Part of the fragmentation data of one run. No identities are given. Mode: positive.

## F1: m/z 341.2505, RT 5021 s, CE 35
Major (over 30%):
323.2458
Minor (up to 10%):
247.3073

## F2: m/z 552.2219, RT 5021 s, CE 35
Major (over 30%):
533.5173, 534.4818, 493.5893, 506.3881
Moderate (10 to 30%):
516.5014, 489.3837, 449.2847, 163.1443, 471.4781, 184.0457, 535.0997, 477.2005, 349.3765, 321.2451, 376.1707, 505.2785, 216.9819, 422.2579

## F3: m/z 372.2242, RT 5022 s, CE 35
Major (over 30%):
354.2502
Moderate (10 to 30%):
355.1511, 336.2140, 298.2606, 203.1191
Minor (up to 10%):
256.1490, 356.1874, 340.3528, 151.0619, 128.9796, 290.1799, 270.9684, 289.2376, 288.0558, 248.1118, 339.3717, 165.0710, 280.1644

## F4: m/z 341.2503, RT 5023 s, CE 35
Major (over 30%):
323.2314
Minor (up to 10%):
247.2279, 121.0283, 135.0849

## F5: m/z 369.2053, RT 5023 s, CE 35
Major (over 30%):
351.2295, 165.1050, 219.1595, 191.0899
Moderate (10 to 30%):
229.0711, 231.1443, 327.3321, 200.9989, 271.3275, 267.2326, 203.2043, 295.1371
Minor (up to 10%):
269.1454, 311.2814, 313.1445, 341.3306, 323.2442, 245.1805

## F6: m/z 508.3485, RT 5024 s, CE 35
Major (over 30%):
490.3221, 184.0247
Moderate (10 to 30%):
270.1022, 213.9529, 452.4248
Minor (up to 10%):
491.2071, 466.3009, 342.3686

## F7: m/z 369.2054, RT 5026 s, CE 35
Major (over 30%):
351.2573, 165.0679, 219.2083
Moderate (10 to 30%):
229.1752, 191.0893, 205.1240, 245.1795, 326.9104, 231.1211, 203.1623
Minor (up to 10%):
333.2937, 341.3768, 311.0105, 267.1912, 323.0767, 295.2433, 309.2630, 324.3644

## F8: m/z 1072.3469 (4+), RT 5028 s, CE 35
Major (over 30%):
1292.5654, 1234.5544, 1235.3599, 909.4255, 908.6578, 843.1296
Moderate (10 to 30%):
409.1270, 844.3651, 508.5523, 1259.4873, 1225.6743, 1960.9686, 778.8087
Minor (up to 10%):
845.3660, 1364.4568, 1035.3447, 1107.8372, 900.5493

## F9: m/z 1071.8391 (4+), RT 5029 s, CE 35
Major (over 30%):
909.4263, 1234.6835, 1292.9930, 908.4169, 1236.1279, 1235.3453
Moderate (10 to 30%):
1259.9719, 1292.2500, 409.2012, 1025.5903, 842.8793, 508.4291, 845.3390, 650.4752, 1321.2977, 778.8505
Minor (up to 10%):
579.7041, 1227.1422

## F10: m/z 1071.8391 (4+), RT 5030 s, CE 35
Major (over 30%):
1234.8447, 909.1602, 1293.0238, 1235.5560, 1236.3402, 910.0922
Moderate (10 to 30%):
409.2917, 842.9430, 1259.5825, 1538.8910, 895.7371, 908.4371, 1260.4935, 779.2852, 508.4156, 1300.7296
Minor (up to 10%):
1019.9409, 1170.0170

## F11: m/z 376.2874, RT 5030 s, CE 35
Major (over 30%):
358.1377, 367.1780, 359.0035, 340.7198, 133.1459, 317.1863, 353.9127
Moderate (10 to 30%):
302.0888, 318.0349, 254.2751, 316.3076, 344.1990, 327.3167, 348.0866, 181.1946, 279.3128, 272.3120, 305.1549

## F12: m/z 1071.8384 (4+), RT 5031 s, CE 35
Major (over 30%):
909.2833, 1292.8611, 1235.3718, 1234.6743, 908.5585, 844.9563, 1259.6279
Moderate (10 to 30%):
1236.5737, 409.3322, 843.0715, 1226.3821, 843.9127, 1502.4091
Minor (up to 10%):
964.5870, 1301.3018, 1025.8019, 1538.0638, 1322.4030

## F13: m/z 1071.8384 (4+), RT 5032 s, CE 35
Major (over 30%):
1293.4150, 1235.2527, 1235.9497, 909.5120, 908.6821, 845.3481
Moderate (10 to 30%):
1260.2078, 910.1473, 409.3138, 1226.8960, 779.2244, 1236.9148, 508.3045, 1249.1974, 843.2422, 844.2633, 1322.3019, 1538.7721

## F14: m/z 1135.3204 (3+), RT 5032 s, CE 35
Major (over 30%):
1209.8451, 1283.0459, 1458.7323, 1209.2380, 1051.5667, 1181.3859, 858.5844, 959.3673, 985.1716, 1358.1741, 1283.6570, 1042.5798
Moderate (10 to 30%):
1050.6167, 1365.8511, 1302.6094, 1108.2756, 1557.8711, 1515.8846

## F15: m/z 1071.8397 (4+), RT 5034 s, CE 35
Major (over 30%):
1293.1235, 1235.1212, 909.6499, 1260.0964, 1235.8816, 1234.5205, 908.7780, 409.2362
Moderate (10 to 30%):
1236.6749, 844.4193, 1365.1954, 843.1422, 778.6829, 1211.5615, 845.1941, 791.8702, 1108.0846, 900.9954

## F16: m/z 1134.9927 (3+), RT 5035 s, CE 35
Major (over 30%):
1282.9548, 1117.0468, 923.8212, 1038.0748, 1123.0181, 1180.5979, 994.7529, 1459.1973, 1209.9015, 1302.1843
Moderate (10 to 30%):
1441.1890, 1417.0258, 958.6152, 1364.7761, 1415.7821, 1034.3109, 967.5642, 1330.8544

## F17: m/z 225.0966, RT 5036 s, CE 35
Major (over 30%):
207.0077, 183.9609, 183.0046
Moderate (10 to 30%):
197.1465, 189.1007, 169.0677, 208.1288, 179.1932, 165.0374
Minor (up to 10%):
210.1087, 195.1310, 104.9969, 209.0639, 100.0883, 111.0028, 146.9023, 141.1493, 181.0506

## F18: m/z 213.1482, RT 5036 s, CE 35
Major (over 30%):
181.0708

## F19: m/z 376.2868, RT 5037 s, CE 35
Major (over 30%):
358.1258, 133.1047
Moderate (10 to 30%):
341.1352, 312.8050, 359.2697, 340.2833, 327.2303, 272.1360, 180.8951, 203.0246, 144.0885, 330.2124, 226.1516, 344.8398
Minor (up to 10%):
331.2044, 367.2088, 253.2149, 319.2149

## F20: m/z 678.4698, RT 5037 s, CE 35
Major (over 30%):
660.3520, 519.4466
Moderate (10 to 30%):
635.4307, 576.5466, 632.3574, 661.0220, 478.2663, 616.6121, 645.5167, 197.1491, 515.3299, 642.2878, 516.5092, 412.1848, 585.9872, 488.5146, 536.7837
Minor (up to 10%):
547.1149

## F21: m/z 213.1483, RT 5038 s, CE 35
Major (over 30%):
181.0303

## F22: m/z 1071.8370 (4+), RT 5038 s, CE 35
Major (over 30%):
1234.5518, 1292.1377, 908.2965, 1259.5662, 1292.8051
Moderate (10 to 30%):
844.2709, 908.9716, 409.3505, 834.6213, 1299.9836, 1248.8901, 728.8421, 1556.8597, 1235.4772, 1236.4475, 1370.2684, 887.4886, 508.2802

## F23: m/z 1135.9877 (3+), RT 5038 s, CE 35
Major (over 30%):
958.9042, 994.5796, 1458.2418, 1123.2153, 1364.4156, 1365.0177, 1117.7117, 1408.7421, 1415.8416, 1051.8334, 1209.9353
Moderate (10 to 30%):
1044.8684, 1705.4993, 1283.9746, 995.6666, 1973.4481, 1064.9158, 1180.5664

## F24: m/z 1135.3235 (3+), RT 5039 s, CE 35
Major (over 30%):
1282.8500, 1431.9301, 1440.4016, 994.7627, 1441.3595, 1180.7758, 1209.8154, 1014.3379, 1408.4048, 1050.5204
Moderate (10 to 30%):
706.5792, 1364.5085, 1458.7833, 1355.3536, 1632.1041, 657.1451, 820.1514, 788.5247

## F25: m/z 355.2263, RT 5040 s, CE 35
Major (over 30%):
148.9691, 337.3053, 257.0937
Moderate (10 to 30%):
191.1660, 313.1707, 205.1136
Minor (up to 10%):
299.2356, 281.1079, 314.2115, 295.2807, 231.1013, 267.0392, 203.0539, 255.1011, 229.2104, 150.9684

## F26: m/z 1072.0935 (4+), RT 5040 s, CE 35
Major (over 30%):
1234.6415, 1107.1068, 908.5294, 1292.0366, 844.2649, 909.6812, 1321.0787, 842.9257, 1235.3278
Moderate (10 to 30%):
845.0447, 834.9370, 1259.7014, 664.4312, 650.3952, 846.8575, 957.1323, 1504.2994, 1405.9768

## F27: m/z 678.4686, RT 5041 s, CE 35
Major (over 30%):
519.4763, 660.3914
Moderate (10 to 30%):
239.2675, 337.3870, 537.4186, 257.1017
Minor (up to 10%):
643.1357, 620.4256, 659.3159, 542.3759, 270.8745, 380.3109, 352.0093, 640.3552, 635.3979, 366.2119, 444.1354, 619.1317

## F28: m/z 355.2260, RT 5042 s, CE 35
Major (over 30%):
148.9919, 337.2139, 257.1310
Moderate (10 to 30%):
313.2371, 314.2538, 191.1449
Minor (up to 10%):
331.1769, 299.1644, 205.1521, 326.3552, 255.1860, 327.3211, 281.1597, 231.2593, 267.0881, 271.1673

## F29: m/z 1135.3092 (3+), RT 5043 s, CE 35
Major (over 30%):
1458.6777, 1283.0999, 1440.5458, 994.4297, 1364.4769, 563.3054, 1459.3733, 1050.6808, 660.2360
Moderate (10 to 30%):
1190.6838, 1539.6818, 1038.5305, 488.9318, 1098.4176, 470.9647, 1209.4923, 1515.9852, 866.4191

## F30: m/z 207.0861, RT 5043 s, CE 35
Major (over 30%):
189.0083, 150.9800, 132.9880, 128.9861, 145.0954
Moderate (10 to 30%):
146.8434, 89.0489, 176.0292
Minor (up to 10%):
177.0478, 110.9639, 179.0676, 165.1338, 148.9950, 69.0267, 160.9816, 163.1282, 192.0696, 122.9626

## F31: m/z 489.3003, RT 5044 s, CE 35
Major (over 30%):
325.2299, 471.3193
Moderate (10 to 30%):
453.4139
Minor (up to 10%):
321.2633, 397.1356, 371.3981, 149.0195, 317.2692, 425.2447, 346.9120, 323.2985, 327.3593, 455.7894, 407.7355, 233.2673, 415.3337, 443.1234, 165.0641

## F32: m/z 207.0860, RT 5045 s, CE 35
Major (over 30%):
188.9372, 150.9688, 132.9923
Moderate (10 to 30%):
146.9599, 128.8679, 144.9873, 88.9889, 177.0179, 176.0854, 111.0001
Minor (up to 10%):
178.9803, 68.9532, 149.1155

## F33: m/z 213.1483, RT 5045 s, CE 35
Major (over 30%):
182.1382
Moderate (10 to 30%):
181.0577
Minor (up to 10%):
196.0880

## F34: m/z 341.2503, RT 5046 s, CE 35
Major (over 30%):
325.3145
Minor (up to 10%):
307.3211, 315.2789

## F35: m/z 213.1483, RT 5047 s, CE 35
Major (over 30%):
182.1025
Moderate (10 to 30%):
181.1929
Minor (up to 10%):
196.0657

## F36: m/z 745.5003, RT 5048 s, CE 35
Major (over 30%):
727.6231, 573.5223, 503.7153, 613.2899, 512.7599, 583.6846, 710.0764, 703.8964, 479.2757, 691.9849, 491.5010, 709.2704
Moderate (10 to 30%):
385.2104, 530.4514, 529.5301, 459.4592, 670.9886, 311.1202

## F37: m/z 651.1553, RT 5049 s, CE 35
Major (over 30%):
271.0710, 519.1430, 509.3782
Moderate (10 to 30%):
510.4780
Minor (up to 10%):
433.1658, 565.1412

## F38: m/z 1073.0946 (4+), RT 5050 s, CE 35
Major (over 30%):
909.5770, 1234.9619, 1293.2893, 1235.8505, 1260.2135
Moderate (10 to 30%):
845.6526, 908.5564, 409.2791, 1301.6222, 1236.9238, 1322.3632, 910.5316
Minor (up to 10%):
1293.9377, 844.2521, 1284.2070, 1819.1178, 842.8754, 1026.5581

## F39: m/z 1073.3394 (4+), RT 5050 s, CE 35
Major (over 30%):
909.5974, 1293.5388, 1235.7432, 1234.9905, 1260.7047
Moderate (10 to 30%):
910.7618, 1236.8839, 409.1628, 1294.3745, 1226.7516, 508.4535, 900.4899, 410.2108, 845.8781, 843.4883, 1358.6163, 1818.1628
Minor (up to 10%):
901.6304

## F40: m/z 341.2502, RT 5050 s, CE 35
Major (over 30%):
325.2476
Minor (up to 10%):
307.2698, 314.3115, 301.3004, 221.2023

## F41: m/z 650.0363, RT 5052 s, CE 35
Major (over 30%):
509.3829
Minor (up to 10%):
632.5615, 631.3149, 271.1050

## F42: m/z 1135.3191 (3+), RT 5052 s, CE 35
Major (over 30%):
1458.8137, 1440.4425, 589.2875, 979.6670, 1047.8499, 1209.0488, 1282.8965
Moderate (10 to 30%):
950.3120, 1116.6312, 866.6760, 1364.3459, 1441.2220, 1506.3969, 961.9890, 1671.8201, 1050.4526, 786.4546, 643.4648

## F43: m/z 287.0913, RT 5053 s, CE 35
Major (over 30%):
203.0479
Minor (up to 10%):
202.1301, 200.9536, 269.1850

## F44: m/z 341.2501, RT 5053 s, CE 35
Major (over 30%):
323.2371
Minor (up to 10%):
247.2228

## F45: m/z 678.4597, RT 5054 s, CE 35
Major (over 30%):
519.4330
Moderate (10 to 30%):
660.3810, 337.3447, 537.6146
Minor (up to 10%):
257.2637, 239.1739, 536.9202

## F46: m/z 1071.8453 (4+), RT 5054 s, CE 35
Major (over 30%):
1234.5864, 908.5527, 1292.6067, 843.1848
Moderate (10 to 30%):
684.5634, 1291.9775, 1247.7031, 1446.7515, 981.7704, 909.5826, 1054.5408, 1249.0389, 1554.7623, 706.9890, 1300.3838, 1612.1415, 726.5983, 1837.3484

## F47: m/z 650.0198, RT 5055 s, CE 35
Major (over 30%):
509.4268
Moderate (10 to 30%):
631.4220, 313.2081
Minor (up to 10%):
271.2348

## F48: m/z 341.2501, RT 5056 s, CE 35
Major (over 30%):
323.1790
Minor (up to 10%):
247.2680, 134.9782

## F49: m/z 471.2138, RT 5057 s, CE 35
Major (over 30%):
430.1063, 217.7935, 453.2209, 307.1576
Moderate (10 to 30%):
381.2861, 397.2535, 439.3728, 452.2606, 447.4098, 383.8596, 176.9217, 297.6915, 269.1265, 424.2721
Minor (up to 10%):
189.2086, 382.8213, 426.2297, 311.2163

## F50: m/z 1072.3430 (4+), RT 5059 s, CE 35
Major (over 30%):
1292.5420, 1234.7527, 908.6107, 1259.5449, 1321.6063, 909.4590
Moderate (10 to 30%):
409.2230, 1235.8486, 1300.2047, 508.4078, 844.5442, 786.3952, 1107.3132, 1364.7872, 1211.1246, 778.9850, 1501.8710, 410.3429

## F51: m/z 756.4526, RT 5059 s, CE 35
Major (over 30%):
559.3964
Moderate (10 to 30%):
703.2701, 738.4136, 541.6170, 728.2869, 649.3617
Minor (up to 10%):
250.0754, 494.3298, 665.0954, 577.3008, 627.6213, 623.5493, 464.4041, 276.7809, 737.2468, 331.3940, 555.9673, 663.7569

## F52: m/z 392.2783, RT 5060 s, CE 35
Major (over 30%):
148.9539, 357.0013, 280.0479, 375.3246, 374.4561
Moderate (10 to 30%):
150.0107, 373.7495, 260.8937, 223.0668, 202.2150, 347.8208, 367.0670, 286.1935
Minor (up to 10%):
143.1777, 351.1187, 334.0965, 167.0959, 278.8889

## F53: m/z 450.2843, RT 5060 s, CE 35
Major (over 30%):
432.8886, 269.0910
Moderate (10 to 30%):
432.1682
Minor (up to 10%):
251.1124, 288.2119, 379.1072, 362.2929

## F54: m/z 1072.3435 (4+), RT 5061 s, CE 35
Major (over 30%):
908.6302, 1234.7968, 1292.5214, 909.3044, 1235.7795, 409.2594, 843.1582
Moderate (10 to 30%):
1293.3523, 508.3969, 844.1885, 1301.4485, 1321.9823, 1169.5050, 851.6570, 1259.6523, 1300.6489, 910.2379, 1244.1211

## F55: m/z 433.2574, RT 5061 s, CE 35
Major (over 30%):
271.0772, 251.2203, 415.2320
Moderate (10 to 30%):
269.1418, 233.1554, 387.3490
Minor (up to 10%):
397.3452, 299.2144, 147.1320, 404.4573, 166.8362, 215.2007, 414.3777, 405.1568, 416.0213, 370.1578, 308.1362, 303.0133

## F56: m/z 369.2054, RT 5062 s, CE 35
Major (over 30%):
351.2810, 165.0238, 219.1875, 191.1311, 229.1205
Moderate (10 to 30%):
350.3261, 267.1838, 203.2539, 327.3504, 257.0659
Minor (up to 10%):
323.1943, 231.2497, 269.1669, 309.2845, 217.2155, 245.0979, 293.1230, 311.1786

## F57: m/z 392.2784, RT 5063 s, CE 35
Major (over 30%):
150.1344, 357.1805, 148.9357
Moderate (10 to 30%):
228.0002, 167.0930, 167.8216, 332.3570, 342.9280, 156.9982, 223.0669, 147.0659, 209.0167, 314.0523, 324.9565, 152.9238, 148.0515, 317.9181, 323.9119

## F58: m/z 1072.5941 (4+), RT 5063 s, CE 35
Major (over 30%):
1234.7644, 908.5735, 909.5292, 1235.6475, 1259.7313, 1292.8723, 844.0366
Moderate (10 to 30%):
844.9800, 409.2499, 1300.3132, 1322.3785, 1140.2390, 842.9989, 579.4550, 1321.1094, 1236.5223, 779.3848
Minor (up to 10%):
900.3165

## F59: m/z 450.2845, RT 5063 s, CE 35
Major (over 30%):
433.0346, 432.4197, 268.9160
Moderate (10 to 30%):
350.4107, 441.8056
Minor (up to 10%):
251.2823, 391.1756, 280.3089, 338.0953, 379.0711, 401.1332, 410.2982, 149.0778, 414.3232, 431.0849, 404.4247, 222.0545, 389.2626

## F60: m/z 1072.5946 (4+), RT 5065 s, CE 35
Major (over 30%):
1234.8123, 908.7921, 1292.5873, 909.4766, 1259.8911, 409.3498
Moderate (10 to 30%):
844.7043, 1236.4794, 1235.6750, 910.6089, 1293.3113, 779.3867, 650.4052, 778.6335, 842.9917, 1502.5907, 1322.2008, 852.8932

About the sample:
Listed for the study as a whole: Petroselinum crispum, blank sample
MS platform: LTQ-FT (Thermo Fisher Scientific)
This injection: tissue: shoot; treatment: greenhouse grown, 34S labeled; organism: Petroselinum crispum; cultivar: Paramount
Study: LC-MS analysis of parsley
